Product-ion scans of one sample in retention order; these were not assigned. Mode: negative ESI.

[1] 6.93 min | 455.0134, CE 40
**large (above 25% of base peak)** 455.0077	435.0027	374.9966	414.9957	394.9934	112.9855
**small (below 25%)** 326.9908	328.9854	387.2603	301.0137	300.9803	346.9946	354.9857	290.9869	250.9689	367.0003	192.9894	278.9862

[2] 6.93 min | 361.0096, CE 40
**large (above 25% of base peak)** 213.8188	340.9942	320.9964	89.0233	157.0108	300.9943	252.9875	280.9887	254.9903
**small (below 25%)** 204.9917	247.2103	290.9917	293.1824	272.9984	213.8439	92.9956	292.9870	112.9854

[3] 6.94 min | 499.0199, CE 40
**large (above 25% of base peak)** 213.8116	158.9795	438.9947	478.9966	226.9670	458.9961	213.8503	300.9727	130.9835	418.9835	398.9941
**small (below 25%)** 314.9907	213.7749	352.9874	301.0179	187.0990	74.9138	390.9880

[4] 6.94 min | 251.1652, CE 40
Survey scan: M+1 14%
**large (above 25% of base peak)** 251.1653
**small (below 25%)** 215.0100	223.1704	233.1544	114.9888	112.9843	231.0101	202.9932	211.0010	195.1414	190.9943	230.9889	116.9959	207.1770	182.9888	140.9958	210.9830	207.1421

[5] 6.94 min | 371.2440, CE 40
**large (above 25% of base peak)** 223.0286	350.9953	313.2380	302.9918	149.0090	227.1656	330.9905	304.9885	220.0684	166.9256
**small (below 25%)** 214.9950	89.0424	311.2267	220.0448	254.9887	310.9979	290.9908	234.9138

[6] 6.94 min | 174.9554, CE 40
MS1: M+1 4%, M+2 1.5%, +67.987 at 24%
**large (above 25% of base peak)** 146.9603	118.9652
**small (below 25%)** 174.9554	160.9761

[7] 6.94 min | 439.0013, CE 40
**large (above 25% of base peak)** 214.1194	439.0016	399.0021	338.9932	300.9850	371.2499	418.9948	378.9928	358.9954
**small (below 25%)** 214.1448	102.9567	166.9246	302.9879	264.9920	371.0014	352.9900	350.9906	371.2006

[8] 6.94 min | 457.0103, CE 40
**large (above 25% of base peak)** 215.1186	457.0071	437.0055	396.9998	416.9919	300.9986	376.9919
**small (below 25%)** 290.9901	357.0000	336.9915	302.9912	308.9975	266.9900	410.4242	207.7642	136.9170	70.1018

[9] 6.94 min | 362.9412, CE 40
**large (above 25% of base peak)** 158.9777	130.9829	226.9657	302.9912	322.9908	342.9954
**small (below 25%)** 114.9885	300.9927	314.9913	256.9882	283.0048	262.9949	228.9900	266.9881	178.9946	248.2124	278.9877	140.9956

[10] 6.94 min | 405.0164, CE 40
**large (above 25% of base peak)** 364.9933	385.0016	301.0045	324.9891	344.9918	278.9899	304.9909
**small (below 25%)** 288.9949	276.9903	298.9990	240.9905	260.9986	266.9885	132.9798	316.9883	228.9904	154.9937	135.9754

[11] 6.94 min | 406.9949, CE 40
**large (above 25% of base peak)** 213.7701	366.9960	386.9994	346.9904	301.0009	326.9939
**small (below 25%)** 290.9898	318.9851	338.9923	339.2578	340.9890	204.9918	271.0034	298.9966	252.9922	259.0023	359.0013	92.9954

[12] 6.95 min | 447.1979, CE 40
**large (above 25% of base peak)** 174.9554	146.9602	242.9434
**small (below 25%)** 152.9950	78.9578	112.9845	310.9314	379.2103	426.9981	311.2222	118.9650	386.9965	333.2080	406.9883	301.0060	338.9922	174.9303	340.9900

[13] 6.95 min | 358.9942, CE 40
**large (above 25% of base peak)** 358.9917	338.9942	290.9852	318.9868	79.9563
**small (below 25%)** 300.9914	298.9988	250.9960	254.9903	112.9851	240.9900	252.9919	288.9923	222.9625	292.9843	271.0035	268.9865	104.1202

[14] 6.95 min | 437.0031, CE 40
**large (above 25% of base peak)** 437.0040	416.9914	396.9908	376.9940	164.9279	356.9881	290.9904
**small (below 25%)** 232.9169	174.9570	326.9901	252.9911	336.9954	302.9904	136.9326	328.9878	301.0059	240.9905	272.9985

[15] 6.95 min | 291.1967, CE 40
**large (above 25% of base peak)** 291.2007	214.2350
**small (below 25%)** 250.9930	204.9887	112.9842	202.9943	214.2090	240.9924	263.1685	271.0061	186.9999	270.9826	223.0006	230.9893	273.1901	174.9567	154.9738	247.2088

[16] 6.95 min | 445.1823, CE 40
**large (above 25% of base peak)** 214.7943	112.9844	104.9526	404.9980	364.9933	300.9958	425.0013
**small (below 25%)** 240.9337	384.9927	110.9759	377.1970	290.9895	78.9583	152.9969	336.9925	331.1922	240.9910	309.2111

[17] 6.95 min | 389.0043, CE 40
**large (above 25% of base peak)** 300.9954	368.9880	328.9934	348.9895	214.7622	252.9922	290.9883	288.9922	302.9880	340.9877	308.9982
**small (below 25%)** 204.9900	92.9945	320.9989	280.9861	240.9908	222.9978	282.9826

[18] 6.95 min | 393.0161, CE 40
**large (above 25% of base peak)** 372.9884	352.9934	332.9991	312.9885	266.9869	214.7611	264.9912	292.9866	302.9879	324.9945	143.1084	306.9827	240.9922
**small (below 25%)** 295.0901	335.1209	301.0064	278.9896	216.9907

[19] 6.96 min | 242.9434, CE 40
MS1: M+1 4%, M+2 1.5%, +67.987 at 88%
**large (above 25% of base peak)** 174.9554	146.9602
**small (below 25%)** 118.9652	160.9757

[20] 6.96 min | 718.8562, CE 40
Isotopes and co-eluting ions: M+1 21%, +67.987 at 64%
**large (above 25% of base peak)** 213.9863
**small (below 25%)** 301.0056	290.9653	569.2610	537.1016	190.1116	166.2181	90.9393

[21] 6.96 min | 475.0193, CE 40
**large (above 25% of base peak)** 454.9998	435.0034	414.9976	394.9976	301.0051	326.9912	374.9943	354.9893	240.9926	288.9963
**small (below 25%)** 387.0013	407.2856	236.2436	347.0038	340.9923

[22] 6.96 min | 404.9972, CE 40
**large (above 25% of base peak)** 405.0010	213.9371	384.9979	364.9926	213.9633	301.0019	324.9945	344.9977
**small (below 25%)** 278.9890	316.9878	240.9916	304.9881	266.9890	297.0014	290.9917	276.9925	288.9930	318.9868

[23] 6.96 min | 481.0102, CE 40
**large (above 25% of base peak)** 481.0056	213.9452	461.0119	441.0034	213.9072	300.9904	400.9883
**small (below 25%)** 420.9983	255.2330	213.9852	380.9944	389.4484	213.8769	301.0508	69.9025	214.0514

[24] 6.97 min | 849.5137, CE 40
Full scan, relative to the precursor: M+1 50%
**large (above 25% of base peak)** 78.9585	300.9984	271.2314	279.2375	241.0145	152.9961

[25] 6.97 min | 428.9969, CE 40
**large (above 25% of base peak)** 428.9922	408.9912	368.9868	388.9860
**small (below 25%)** 89.0237	340.9878	157.0126	302.9877	320.9984	348.9959	301.0071	300.9708	252.9926	225.0018	170.2095	112.9849	290.9891	360.9953

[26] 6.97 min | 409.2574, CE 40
**large (above 25% of base peak)** 409.2574	341.2691	368.9862	185.1544	388.9950
**small (below 25%)** 213.1847	302.9913	340.9909	197.1568	152.9971	348.9948	328.9922	92.9953	300.9700	301.0072	290.9898	252.9915	321.0025

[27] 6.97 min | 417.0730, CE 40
**large (above 25% of base peak)** 417.0784	399.0623	396.9994	356.9881	290.9849	376.9943
**small (below 25%)** 300.9887	336.9953	328.9886	368.0599	288.9936	96.9594	278.9875	308.9987	240.9907	373.2369	316.9947	102.9560

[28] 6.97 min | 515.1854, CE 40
**large (above 25% of base peak)** 174.9554	242.9433	146.9603
**small (below 25%)** 310.9312	216.2203	112.9844	379.2152	118.9664	311.2273	475.0044	495.0106	333.2078	394.9944	152.9955

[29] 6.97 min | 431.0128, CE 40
**large (above 25% of base peak)** 390.9951	158.9776	410.9925	350.9866	226.9689	370.9991	300.9773	130.9833	302.9890
**small (below 25%)** 301.0172	314.9897	344.9832	283.0002	330.9872	364.9856	264.9912	228.9924	159.0392

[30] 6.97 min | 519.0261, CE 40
**large (above 25% of base peak)** 214.9668	110.9757	300.9899
**small (below 25%)** 438.9911	178.9643	458.9948	479.0019	314.9890	178.9490	499.0067	395.0154	146.9881	116.0429	261.2618

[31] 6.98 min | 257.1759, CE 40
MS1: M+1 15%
**large (above 25% of base peak)** 257.1760	239.1650	195.1747
**small (below 25%)** 216.9891	236.9994	228.9926	188.9991	190.9945	92.9952	209.0046	140.9965	108.9906	217.0121	173.0035	170.9883	83.0443	166.9934	161.0042

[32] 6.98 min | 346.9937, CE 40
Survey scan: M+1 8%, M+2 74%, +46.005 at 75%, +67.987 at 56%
**large (above 25% of base peak)** 346.9914	306.9867	326.9931
**small (below 25%)** 279.1574	278.9852	240.9897	300.9973	329.1768	238.9940	298.9958	258.9998	211.1722	92.9950	142.9960	116.9958	190.9939

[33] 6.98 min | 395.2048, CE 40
**large (above 25% of base peak)** 190.9280	146.9377	374.9975	102.9488	354.9958	96.9590	314.9936	334.9969	255.0588	326.9935
**small (below 25%)** 300.9746	328.9880	193.0854	268.9870	295.0030	278.9877	258.9178	349.1692

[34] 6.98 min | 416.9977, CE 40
**large (above 25% of base peak)** 417.0022	399.0627	376.9937	396.9911	300.9931	356.9889	290.9873
**small (below 25%)** 373.2453	328.9896	336.9962	368.0608	240.9911	326.9933	288.9909	252.9907	316.9892	130.9924	202.9924

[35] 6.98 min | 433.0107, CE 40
**large (above 25% of base peak)** 313.2391	412.9984	392.9948	372.9992	352.9910	152.9967	301.0048	332.9979
**small (below 25%)** 364.9862	240.9926	296.9987	302.9908	344.9968	91.0397	212.2376	306.9839	276.9915	326.9936

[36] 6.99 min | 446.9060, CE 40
**large (above 25% of base peak)** 174.9552	242.9432	146.9601
**small (below 25%)** 112.9845	152.9949	310.9304	78.9577	311.2278	118.9665	427.0014	379.2167	406.9900	340.9890	333.2086	290.9889	338.9906	301.0103	386.9973

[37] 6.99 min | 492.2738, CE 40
**large (above 25% of base peak)** 492.2735	78.9579	214.9106
**small (below 25%)** 171.0057	152.9949	301.0034	96.9694	228.8980	136.0632	345.9347	293.3433

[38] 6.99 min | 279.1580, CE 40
**large (above 25% of base peak)** 279.1579
**small (below 25%)** 214.0967	211.1700	238.9925	259.0016	218.9873	190.9917	231.1361	121.0296	251.1668	116.9955	117.0343	231.0091	162.0329	263.1299	211.0009	265.1462	192.9907

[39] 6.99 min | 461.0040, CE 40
**large (above 25% of base peak)** 300.9956	440.9887	400.9966	380.9908	420.9984	314.9901	352.9877	152.9961	112.9848
**small (below 25%)** 118.0976	132.8298

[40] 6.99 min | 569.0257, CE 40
**large (above 25% of base peak)** 213.8035	213.7772	300.9713	57.0338
**small (below 25%)** 301.0154	501.3141	99.0440	529.0143	102.9564	445.0083	265.0739	214.7499	166.9266	141.0276

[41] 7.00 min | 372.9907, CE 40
**large (above 25% of base peak)** 174.9554	352.9948	332.9897	146.9606	266.9869	304.9133	300.9876	312.9963	264.9939	357.0193	216.9918	292.9908
**small (below 25%)** 96.9600	304.9849	228.9909	284.9969	225.0090	306.9865

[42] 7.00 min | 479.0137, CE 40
**large (above 25% of base peak)** 300.9957	438.9930	458.9976	418.9947	302.9886	352.9879	378.9923	112.9853
**small (below 25%)** 470.7911	338.9989	278.9904	350.9930	241.1496	293.0088	103.0612

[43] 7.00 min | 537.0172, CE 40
**large (above 25% of base peak)** 537.0149	112.9855	301.0076	300.9678	497.0102	517.0067	248.9633	477.0083	217.9848	339.7580

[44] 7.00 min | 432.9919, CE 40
**large (above 25% of base peak)** 313.2382	300.9943	412.9883	392.9963	372.9952	152.9971	352.9875	312.9936
**small (below 25%)** 332.9979	276.9925	306.9831	316.9849	268.9869	223.7728	216.9926	228.9899	302.9904	364.9912

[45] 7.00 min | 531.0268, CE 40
**large (above 25% of base peak)** 300.9939	511.0048	491.0034	395.1775	410.9992
**small (below 25%)** 471.0045	372.9940	102.9483	112.9857	146.9395	320.1104	362.9914	190.9297	110.9755	57.9224

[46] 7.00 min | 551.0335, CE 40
**large (above 25% of base peak)** 301.0022	278.9186	490.9951	450.9886	531.0154
**small (below 25%)** 344.3288	124.0090	296.9973	328.1089

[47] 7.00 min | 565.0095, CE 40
**large (above 25% of base peak)** 214.0381	214.0115	157.0127	301.0066	112.9852
**small (below 25%)** 89.0237	300.9667	243.1030	117.8937	547.8867	149.1623

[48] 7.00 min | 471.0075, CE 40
**large (above 25% of base peak)** 471.0071	214.0042	430.9963	411.0027	451.0033	214.0441
**small (below 25%)** 300.9919	390.9876	314.9889	351.0040	213.9297	214.1447	404.9922	213.9700

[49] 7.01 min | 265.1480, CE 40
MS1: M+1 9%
**large (above 25% of base peak)** 265.1479	96.9589
**small (below 25%)** 216.9885	244.9875	178.9921	112.9858	224.9979	79.9567	204.9921	176.9971	197.0038	128.9958	116.9959	68.9949	132.9921	194.9892	154.9930

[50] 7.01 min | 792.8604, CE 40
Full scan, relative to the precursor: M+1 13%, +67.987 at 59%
**large (above 25% of base peak)** 213.9847	301.0007	213.9589
**small (below 25%)** 467.1167	335.3811	761.0342	175.7997	461.5376

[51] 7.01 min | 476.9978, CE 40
**large (above 25% of base peak)** 437.0011	457.0161	112.9854	396.9921	301.0014	78.9584	409.2597	416.9892	388.9899	376.9913	382.7525	356.9993	290.9897	153.9222	192.9928	142.9938	352.9933	50.0150

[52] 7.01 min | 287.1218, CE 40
**large (above 25% of base peak)** 287.1218	266.9900
**small (below 25%)** 271.0896	246.9995	216.8840	216.9914	218.9859	226.9954	238.9959	216.8577	205.1624	269.2158	190.9900	178.9936	285.2104	206.9881	154.9931	116.9956

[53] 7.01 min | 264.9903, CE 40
**large (above 25% of base peak)** 96.9589	264.9881	216.9887	244.9820
**small (below 25%)** 178.9922	112.9844	245.0027	197.0026	216.8529	79.9564	224.9978	176.9952	216.8894	128.9943	204.9902	160.9668	194.9865	256.2226

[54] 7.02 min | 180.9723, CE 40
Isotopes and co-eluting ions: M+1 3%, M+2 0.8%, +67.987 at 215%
**large (above 25% of base peak)** 112.9845
**small (below 25%)** 101.0232	89.0232	71.0127	59.0126	166.0266	68.9946

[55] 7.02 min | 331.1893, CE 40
**large (above 25% of base peak)** 290.9848	310.9924	214.9022	271.0032	214.9290
**small (below 25%)** 300.9901	262.9962	178.9942	244.9864	240.9904	262.1220	233.1176	250.9953	302.9908	313.1811	207.1008	214.9949	263.2039

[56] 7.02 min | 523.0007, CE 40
**large (above 25% of base peak)** 112.9856	300.9783	482.9983	462.9962	295.2335	503.0009	248.9647	250.9685	114.9892	423.0136
**small (below 25%)** 373.0009	372.7740	249.0011

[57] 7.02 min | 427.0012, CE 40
**large (above 25% of base peak)** 426.9975	112.9845	217.2739	406.9960	222.9633	326.9913
**small (below 25%)** 154.9746	386.9981	340.9850	290.9531	300.9850	338.9902	290.9857	366.9896	86.9853	358.9920	298.9966	178.9946

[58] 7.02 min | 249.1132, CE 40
**large (above 25% of base peak)** 112.9844
**small (below 25%)** 249.1126	180.9722	228.9887

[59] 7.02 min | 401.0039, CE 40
**large (above 25% of base peak)** 400.9979	333.2062	215.1058	380.9905	340.9918	215.0793	112.9857	360.9988
**small (below 25%)** 314.9923	320.9987	264.9927	290.9904	352.9883	294.9869	228.9922	300.9804	312.9937	216.9911

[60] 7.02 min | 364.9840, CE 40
**large (above 25% of base peak)** 344.9893	278.9861	324.9980	215.0765	160.9775	316.9893	276.9944	266.9906	209.0811	300.9942	304.9902	215.1126	285.0018	264.9914	228.9910	228.9684	296.9983	116.9953

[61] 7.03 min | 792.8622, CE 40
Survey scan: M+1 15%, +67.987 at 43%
**large (above 25% of base peak)** 300.9935	710.5723
**small (below 25%)** 211.2657	101.8678	586.2627	570.9575	346.8910	140.9255

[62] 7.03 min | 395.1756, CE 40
**large (above 25% of base peak)** 395.1726	190.9281	102.9477	146.9380
**small (below 25%)** 374.9984	354.9973	314.9939	300.9849	334.9927	193.0867	160.9774	118.9667	326.9896	328.9871	231.1021	238.9958	255.0585	249.1128

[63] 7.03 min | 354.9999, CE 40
**large (above 25% of base peak)** 314.9939	287.2218	334.9972	300.9918	266.9908	218.9854	228.9925	274.9963
**small (below 25%)** 231.0095	295.0032	264.9922	178.9946	282.1682	254.9908	287.1266	240.9917	190.9939	59.0130

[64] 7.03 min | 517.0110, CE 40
**large (above 25% of base peak)** 300.9995	517.0168	112.9855	313.2417	476.9995	174.9576	381.2341
**small (below 25%)** 146.9610	497.0064	290.9873	94.9830	99.0443	67.8961	344.8188

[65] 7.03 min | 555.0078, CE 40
**large (above 25% of base peak)** 487.3347	301.0119	300.9748	535.0128	99.0446	161.9733	57.0337

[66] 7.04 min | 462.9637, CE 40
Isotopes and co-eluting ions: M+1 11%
**large (above 25% of base peak)** 418.9742	218.9857	168.9888	215.9929	395.1720	402.9907	443.0053	268.9867
**small (below 25%)** 146.9395	300.9768	112.9855	422.9898	190.9296	383.0020	118.9926	363.0017	301.0103	314.9893

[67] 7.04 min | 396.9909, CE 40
**large (above 25% of base peak)** 213.9042	330.9797	376.9927	356.9875	290.9851	300.9902
**small (below 25%)** 329.2378	96.9594	230.9887	336.9968	329.1772	328.9856	240.9897	308.9983	192.9297	180.9905	59.0128	118.9925

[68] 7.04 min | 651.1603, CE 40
**large (above 25% of base peak)** 213.8475	300.9886	213.8213
**small (below 25%)** 174.9565	242.9457	592.8682	212.7498	224.9867

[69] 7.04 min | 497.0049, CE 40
**large (above 25% of base peak)** 213.8029
**small (below 25%)** 300.9766	456.9968	157.0122	89.0239	112.9853	477.0015	416.9987	393.0038	350.9915	294.6853	87.0241

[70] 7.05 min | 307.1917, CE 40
**large (above 25% of base peak)** 102.9556	307.1914
**small (below 25%)** 213.8205	266.9905	112.9844	213.8467	300.9961	289.1808	286.9973	170.9448	216.9915	247.0006	238.9955	278.9903	245.1931	238.9334	240.9913	226.9934

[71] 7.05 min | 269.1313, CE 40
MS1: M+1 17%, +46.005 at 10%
**large (above 25% of base peak)** 62.9629
**small (below 25%)** 228.9885	248.9969	207.1747	251.1686	116.9961	240.9923	132.9798	220.9856	182.9890	200.9988	154.9940	188.9984	202.9963	178.9942	92.9954	199.0030	94.9283

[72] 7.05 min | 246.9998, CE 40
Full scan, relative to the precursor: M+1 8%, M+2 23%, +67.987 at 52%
**large (above 25% of base peak)** 247.0006	226.9931
**small (below 25%)** 178.9922	206.9875	179.1434	110.9746	198.9988	178.9478	150.9533	140.9950	130.9921	79.9565	128.9945	180.9884	179.0108	207.0066	179.0695	178.9649

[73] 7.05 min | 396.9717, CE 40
**large (above 25% of base peak)** 330.9793	213.8923	376.9934	356.9883	213.9184	290.9846	300.9803
**small (below 25%)** 336.9975	288.9926	329.2372	180.9903	230.9890	328.9854	96.9592	90.9330	192.9299	146.9236	240.9910

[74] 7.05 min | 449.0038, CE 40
**large (above 25% of base peak)** 449.0035	428.9907	388.9948	408.9963	301.0020	112.9856	152.9962	313.2393
**small (below 25%)** 368.9840	174.9568	381.2295	340.9858	244.9489	295.1907	328.9865	232.9812	361.0009	78.9581

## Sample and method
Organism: Triticum aestivum
Mass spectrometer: Thermo Q Exactive HF-X Orbitrap
Sample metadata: method: negative polarity, C18; strain: Zhoumai 22; material: grain; extract: 80% methanol; sample source: wheat grains; chromatography: Reversed phase; Thermo Hypersil GOLD C18 (100 x 2.1mm, 1.9um)
Project: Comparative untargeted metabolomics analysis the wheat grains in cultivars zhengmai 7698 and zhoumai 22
